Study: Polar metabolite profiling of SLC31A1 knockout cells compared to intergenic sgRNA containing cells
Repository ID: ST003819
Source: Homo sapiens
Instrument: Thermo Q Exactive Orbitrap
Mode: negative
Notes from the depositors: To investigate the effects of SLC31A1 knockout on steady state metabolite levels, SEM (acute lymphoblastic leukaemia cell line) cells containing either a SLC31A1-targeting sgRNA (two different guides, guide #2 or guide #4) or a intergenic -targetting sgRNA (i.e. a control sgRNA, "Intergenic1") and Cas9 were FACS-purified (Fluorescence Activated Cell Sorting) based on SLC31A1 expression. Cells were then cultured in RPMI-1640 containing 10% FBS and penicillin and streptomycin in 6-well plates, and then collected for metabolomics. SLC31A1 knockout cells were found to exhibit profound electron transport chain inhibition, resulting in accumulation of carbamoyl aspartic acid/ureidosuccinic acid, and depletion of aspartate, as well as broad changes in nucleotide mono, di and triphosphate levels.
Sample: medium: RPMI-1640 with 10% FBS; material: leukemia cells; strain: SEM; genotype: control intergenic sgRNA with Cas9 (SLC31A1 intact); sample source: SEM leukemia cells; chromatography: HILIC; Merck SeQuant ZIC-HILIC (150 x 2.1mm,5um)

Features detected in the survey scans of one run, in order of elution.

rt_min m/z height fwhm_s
9.37 236.077 5.1e5 40
9.37 595.096 3.1e5 9
9.37 293.034 2.2e5 24
9.37 164.035 1.9e5 14
9.37 281.030 1.8e5 21
9.38 76.970 1.5e6 115
9.38 95.980 7.1e5 49
9.38 391.069 5.1e5 13
9.38 172.958 4.3e5 30
9.38 475.002 3.1e5 13
9.38 493.100 3.0e5 13
9.38 407.064 2.8e5 36
9.38 125.007 2.0e5 33
9.38 587.111 1.9e5 18
9.38 354.104 1.9e5 26
9.38 390.073 1.8e5 7
9.40 141.019 8.8e5 14
9.40 418.068 7.0e5 14
9.40 465.069 6.8e5 20
9.40 123.009 6.4e5 26
9.40 271.004 4.5e5 9
9.40 319.031 3.1e5 18
9.40 459.043 3.1e5 21
9.40 154.947 2.8e5 29
9.40 252.015 2.3e5 12
9.40 433.063 2.2e5 13
9.40 198.063 1.9e5 10
9.40 464.073 1.9e5 23
9.40 509.095 1.8e5 10
9.40 97.029 1.7e5 17
9.42 277.037 8.9e5 39
9.42 113.036 6.1e5 17
9.42 96.977 5.0e5 77
9.42 456.086 4.7e5 14
9.42 379.069 4.5e5 38
9.42 295.048 3.1e5 40
9.42 305.033 3.0e5 43
9.42 361.058 2.7e5 16
9.42 83.014 2.0e5 24
9.42 158.046 1.9e5 10
9.44 325.058 4.7e5 35
9.44 178.036 2.5e5 14
9.44 135.072 1.7e5 23
9.44 378.075 1.7e5 10
9.46 203.020 2.3e6 9
9.46 268.046 2.2e5 78
9.46 377.053 2.0e5 7
9.48 166.051 3.9e5 14
9.48 136.040 3.7e5 25
9.48 283.046 2.7e5 58
9.48 495.079 2.0e5 14
9.48 408.084 1.9e5 14
9.50 354.047 2.6e5 15
9.52 497.095 4.3e5 14
9.52 114.020 3.7e5 14
9.52 254.031 2.4e5 36
9.52 288.917 1.7e5 23
9.54 261.073 2.0e6 10
9.54 152.035 1.5e6 10
9.54 205.035 9.8e5 24
9.54 182.046 6.2e5 23
9.54 139.004 6.0e5 21
9.54 387.057 4.5e5 23
9.54 396.971 3.1e5 64
9.54 140.035 2.7e5 82
9.54 151.040 2.2e5 78
9.54 264.044 1.8e5 29
9.56 188.057 2.5e6 9
9.56 161.046 1.5e6 9
9.56 186.004 3.8e5 12
9.56 180.030 3.7e5 21
9.56 288.072 3.4e5 32
9.56 248.973 3.1e5 106
9.56 355.031 1.8e5 9
9.56 253.035 1.8e5 30
9.58 235.037 3.9e5 14
9.58 318.083 3.3e5 36
9.58 198.060 2.5e5 59
9.58 209.009 2.4e5 55
9.60 133.014 1.2e6 38
9.60 458.902 7.8e5 32
9.60 342.064 4.3e5 16
9.60 124.040 2.4e5 44
9.60 344.063 2.2e5 68
9.60 130.999 1.9e5 30
9.60 223.025 1.9e5 41
9.60 311.041 1.7e5 31
9.61 244.046 2.5e6 24
9.61 241.035 3.5e5 63
9.61 333.083 2.0e5 25
9.63 154.051 2.8e5 24
9.63 420.096 2.6e5 21
9.65 155.035 6.5e5 49
9.65 257.030 6.0e5 71
9.65 231.062 3.8e5 15
9.65 242.031 2.5e5 35
9.65 325.020 2.0e5 22
9.65 156.001 1.7e5 9
9.67 348.057 3.8e5 15
9.67 322.078 3.5e5 60
